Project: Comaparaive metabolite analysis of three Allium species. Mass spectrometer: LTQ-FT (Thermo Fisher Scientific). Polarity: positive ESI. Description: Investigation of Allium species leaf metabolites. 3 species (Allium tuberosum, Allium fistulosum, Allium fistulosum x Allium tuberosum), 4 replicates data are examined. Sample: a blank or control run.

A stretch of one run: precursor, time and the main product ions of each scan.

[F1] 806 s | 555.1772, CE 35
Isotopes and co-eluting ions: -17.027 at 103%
strong (>30%): 371.1721 372.0910
medium (5-30%): 354.9030 355.8850 408.8717 431.0458 452.2689 481.9738 489.5852 508.7864 511.5459 513.8657 519.9469 526.7022 533.9279 535.1620 536.7076 538.3694 539.6779 540.7422 542.8347 549.0206
weak (<5%): 267.2431 423.8446 427.1317 445.9526 471.1944 475.1505 483.1949 500.4726 519.0002 527.7530 546.1601

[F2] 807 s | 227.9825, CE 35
strong (>30%): 187.0264
medium (5-30%): 210.0814 210.9376
weak (<5%): 88.0974 109.1222 172.0764 190.8914 205.0765 208.9615

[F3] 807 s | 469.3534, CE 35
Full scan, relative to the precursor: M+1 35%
strong (>30%): 424.1094 428.1272 451.8454 452.9875 453.9040 454.8487
medium (5-30%): 215.9450 280.1389 285.0840 309.3737 332.1503 340.1716 353.2146 375.2846 376.9618 385.3866 395.0717 397.8777 408.8758 412.9681 418.7561 423.0321 425.2198 426.1008 429.0552 441.9749 443.2818 444.9702 450.8216 460.3133
weak (<5%): 312.3620 343.0526 377.9317 381.1538 433.0931 441.3146

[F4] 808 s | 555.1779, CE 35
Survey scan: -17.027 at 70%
strong (>30%): 370.9949 372.0130 536.9693
medium (5-30%): 314.2399 355.0247 356.0341 408.8080 420.4069 426.9229 462.2686 508.6707 509.6130 519.7813 522.3155 535.1472 536.0062 537.6760 539.8012 548.9495
weak (<5%): 207.1247 208.1530 223.1740 404.8431 409.9149 451.8672 466.8821 482.2581 538.3723 546.4500 550.5131

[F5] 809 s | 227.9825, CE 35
strong (>30%): 187.0478
medium (5-30%): 210.0705
weak (<5%): 102.1164 166.1398 182.0951 200.2357 205.0855 209.0810 211.1889 212.1093

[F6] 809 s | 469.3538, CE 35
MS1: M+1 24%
strong (>30%): 352.9937 377.1199 380.1508 423.0831 424.0567 441.2868 445.8474 450.9307 453.1824 453.9776 454.8911
medium (5-30%): 225.8415 267.1151 321.3799 325.3769 340.1801 355.2063 361.4443 379.2799 381.1352 382.1674 389.1299 396.0880 407.9430 409.1873 409.9739 410.7455 413.0419 422.4093 424.9262 427.3503 428.2163 441.9889 444.9832 452.2548 457.0284

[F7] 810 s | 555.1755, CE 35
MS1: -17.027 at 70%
strong (>30%): 371.0000 371.9742
medium (5-30%): 345.2988 355.0811 356.1696 408.9370 473.4312 488.3597 504.8547 508.7142 509.8119 513.7480 519.6732 536.4449 537.3656 538.4946 539.4843 548.4316
weak (<5%): 281.1924 332.8408 379.2059 423.9627 428.4452 446.8055 472.3174 480.8503 492.1003 508.1138 526.3417

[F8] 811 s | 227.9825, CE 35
strong (>30%): 186.9076
medium (5-30%): 88.0278 191.1418 200.1042 209.2251 210.1312
weak (<5%): 115.9057 133.1448 164.8919 166.0537 185.1868 205.0924 211.8190

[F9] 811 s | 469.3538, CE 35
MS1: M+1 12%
strong (>30%): 377.2533 381.1147 423.1351 424.1471 428.0548 450.9987 452.9673 453.9412 454.8629
medium (5-30%): 172.1346 320.1005 324.1852 336.2938 351.9758 353.1115 361.0412 367.7585 369.0057 379.0024 396.1276 397.9642 408.7701 413.1718 413.7992 414.4624 415.3545 430.9565 435.8398 438.7780 440.1910 441.9234 445.4776 451.8545 457.4408 461.4333 467.7378

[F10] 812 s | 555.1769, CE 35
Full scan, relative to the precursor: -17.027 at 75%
strong (>30%): 356.1509 371.0554 372.0618 519.7020
medium (5-30%): 327.8326 355.0257 408.8930 452.4423 508.8646 509.7505 513.6563 524.1661 526.6209 534.5357 536.2742 537.3242 538.1145 542.7110 545.6606
weak (<5%): 298.2057 409.8394 461.9752 482.6924 505.2466 514.6678 535.1779 539.9216

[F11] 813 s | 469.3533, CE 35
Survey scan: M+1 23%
strong (>30%): 377.2441 422.8368 423.9771 428.0661 452.9149 453.8569 454.8747
medium (5-30%): 233.1939 275.2165 320.9553 352.4048 353.2730 354.1848 355.1271 380.8684 381.8035 385.9253 388.9394 396.0821 400.9294 404.6892 412.9757 415.0386 425.2090 425.8668 439.9030 443.7472 448.7730 451.0160
weak (<5%): 348.1067 378.1208 395.3274 398.9774 413.8087 438.8907

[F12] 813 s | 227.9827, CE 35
strong (>30%): 186.9429
medium (5-30%): 209.0744 210.1080
weak (<5%): 182.0496 185.0969 204.9407 211.9707

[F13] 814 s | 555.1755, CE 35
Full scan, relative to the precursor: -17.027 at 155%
strong (>30%): 370.9684 371.9298
medium (5-30%): 355.0218 356.0649 408.8109 409.8834 455.2758 455.9550 468.0590 474.7954 481.7264 491.3793 506.0679 508.8065 509.8560 513.5768 519.6536 520.3009 527.7549 535.6996 536.6199 537.4633 538.3850 539.6100 540.7982 543.0164 548.5220
weak (<5%): 263.3064 315.2533 438.1459 471.9925 511.6821 516.8428 518.9368 522.7549 534.3008

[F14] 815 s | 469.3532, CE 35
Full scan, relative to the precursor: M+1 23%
strong (>30%): 377.2091 422.7976 423.9346 452.8666 453.9477 454.9155
medium (5-30%): 334.2228 337.2121 381.1109 385.1147 386.1039 394.6876 406.1111 409.0714 427.4584 428.4550 433.1557 433.9287 439.0291 441.9025 447.2603 451.1016 460.1586
weak (<5%): 172.1982 283.0596 321.3331 325.8162 338.0292 353.8794 356.3791 378.2083 413.2003 419.9757 425.9075 439.7096 441.0369

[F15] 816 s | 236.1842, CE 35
strong (>30%): 166.0730
medium (5-30%): 151.1573

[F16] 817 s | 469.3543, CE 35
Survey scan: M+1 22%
strong (>30%): 423.0901 424.1920 440.7665 441.9948 453.8532
medium (5-30%): 233.1040 325.2181 351.4022 352.1786 353.0906 367.4413 376.0101 377.1726 378.0992 380.3544 382.1866 395.2131 396.0303 397.9323 409.0504 411.1080 425.4679 427.1148 428.0600 450.9370 452.9586 466.9693
weak (<5%): 243.8972 274.9160 320.9225 322.2121 358.4068 410.1736 432.0643 451.7134 454.9872

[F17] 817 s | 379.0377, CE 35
strong (>30%): 310.0072 310.9792

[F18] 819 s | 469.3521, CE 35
strong (>30%): 423.8521 441.7757 451.9957 453.1664 454.0745
medium (5-30%): 204.0423 296.9604 320.0904 323.8774 336.9590 338.2401 340.1603 342.3704 353.1009 355.7636 377.1822 378.9376 381.0835 396.2941 405.9222 409.8651 411.2485 411.9211 413.8970 425.0584 426.0388 428.0844 431.1456 434.1659 438.1991 440.3313 441.0422 450.7982 455.1261 456.0774 462.1074

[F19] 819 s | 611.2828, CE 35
strong (>30%): 397.2174 398.3045 448.2224 449.2288
medium (5-30%): 195.1763 196.2270 237.1272 365.2878 366.1561 367.2257 368.2094 369.2796 399.3085 436.1516 437.1758 450.2940 578.3021 579.3415
weak (<5%): 236.0900 405.2404 438.1396 592.1865 593.2860

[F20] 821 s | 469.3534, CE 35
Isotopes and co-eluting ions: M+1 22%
strong (>30%): 376.9398 395.9337 409.4252 423.0610 423.9973 428.0163 441.8413 450.9611 453.1573 454.9403
medium (5-30%): 246.1869 323.0096 324.8073 326.2237 334.0376 349.3875 352.8736 367.8649 369.8755 380.7713 382.4268 383.2636 394.7942 410.1289 412.7722 420.7937 425.3923 426.4872 433.9502 438.8077 442.5329 444.8113 446.8440 453.9071 465.1641
weak (<5%): 247.0357

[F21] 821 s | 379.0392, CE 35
strong (>30%): 310.0166 310.9916

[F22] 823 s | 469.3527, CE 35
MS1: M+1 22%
strong (>30%): 422.9499 424.0204 452.9796 454.0385 454.9572
medium (5-30%): 188.1463 235.1656 309.1509 310.3353 321.1356 325.1363 337.2563 338.9267 342.9737 353.0699 354.2042 354.9559 377.3564 395.8982 404.8603 406.1789 410.8915 413.2213 424.7722 425.9157 426.9059 427.7313 433.1158 439.8730 441.0683 441.9373 446.9077 450.2751 451.0513
weak (<5%): 381.2154 446.0714

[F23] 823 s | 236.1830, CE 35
strong (>30%): 166.1156
medium (5-30%): 151.1524
weak (<5%): 221.1671

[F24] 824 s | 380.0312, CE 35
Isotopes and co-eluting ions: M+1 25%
strong (>30%): 311.8565

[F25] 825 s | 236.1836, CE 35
strong (>30%): 166.1094
medium (5-30%): 87.1119 151.1337
weak (<5%): 221.1418

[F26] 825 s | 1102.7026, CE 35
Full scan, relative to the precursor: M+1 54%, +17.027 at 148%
strong (>30%): 665.2075 666.3276
medium (5-30%): 485.1989 486.2035 487.1445 504.2818 608.2341 647.2058 648.3810 892.5178 893.4750 1044.3552 1084.5222
weak (<5%): 339.3187 340.1538 632.5001 746.3663 859.4664 860.4541 876.0840 989.4650

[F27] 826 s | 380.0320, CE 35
strong (>30%): 311.9171

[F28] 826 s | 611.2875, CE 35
strong (>30%): 397.2610 398.2128 448.1932 449.1839 578.2128
medium (5-30%): 195.1143 196.1415 365.3318 366.2849 369.1996 399.2380 436.2596 437.2220 450.1700 579.2206
weak (<5%): 236.0983 237.1939 367.2185 368.2216 592.3295 593.3030

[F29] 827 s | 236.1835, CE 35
strong (>30%): 86.1113 166.1694
medium (5-30%): 151.1328
weak (<5%): 221.1864

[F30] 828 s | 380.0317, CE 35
strong (>30%): 311.9965
medium (5-30%): 311.1436

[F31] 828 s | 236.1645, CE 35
strong (>30%): 86.1123 166.0944
medium (5-30%): 151.1159
weak (<5%): 221.0279

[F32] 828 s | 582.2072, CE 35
strong (>30%): 370.9007
medium (5-30%): 223.1344 355.0519 451.9112 518.8963
weak (<5%): 207.0491 267.0552 535.8549

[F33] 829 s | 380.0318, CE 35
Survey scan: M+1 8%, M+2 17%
strong (>30%): 311.8988

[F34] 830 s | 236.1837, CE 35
strong (>30%): 86.0918 166.1427
medium (5-30%): 87.0932 151.1410
weak (<5%): 221.1762

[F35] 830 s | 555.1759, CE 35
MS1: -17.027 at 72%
strong (>30%): 370.9352 372.0150 508.6973 537.1049
medium (5-30%): 219.9449 267.1241 355.1763 356.1155 407.2415 408.7570 421.3397 460.1757 467.4597 483.9158 489.8372 504.2161 509.4975 512.4960 519.7725 522.9145 524.5065 526.8002 528.3220 532.7923 535.9931 538.3990 539.4910 540.3701 542.3027 548.3211
weak (<5%): 423.9793 458.0060 480.8351 511.0214 530.4366 532.0916

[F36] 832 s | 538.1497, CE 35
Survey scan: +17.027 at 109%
strong (>30%): 379.7850 393.1191 424.5117 425.2631 469.8824 471.6531 488.0524 491.8017 492.7172 517.2689 517.9252 522.3923 523.6142 526.2085
medium (5-30%): 215.9882 222.0563 283.1714 336.0273 377.8326 391.9666 396.4162 398.0660 409.4227 419.1204 422.8929 430.1492 441.2101 477.0190 496.6714 502.5031 506.9454 511.1695 515.8905 520.1535 521.0843 536.2340

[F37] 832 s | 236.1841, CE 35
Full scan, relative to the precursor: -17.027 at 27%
strong (>30%): 86.1321 166.0983
medium (5-30%): 87.1454 151.0396
weak (<5%): 221.0998

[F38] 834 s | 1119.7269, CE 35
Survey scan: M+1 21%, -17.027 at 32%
strong (>30%): 973.4277

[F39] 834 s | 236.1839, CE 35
strong (>30%): 86.1161 166.1122
medium (5-30%): 87.1199 151.1217
weak (<5%): 221.1214

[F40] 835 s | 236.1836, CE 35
strong (>30%): 166.1207
medium (5-30%): 151.1296
weak (<5%): 221.1350
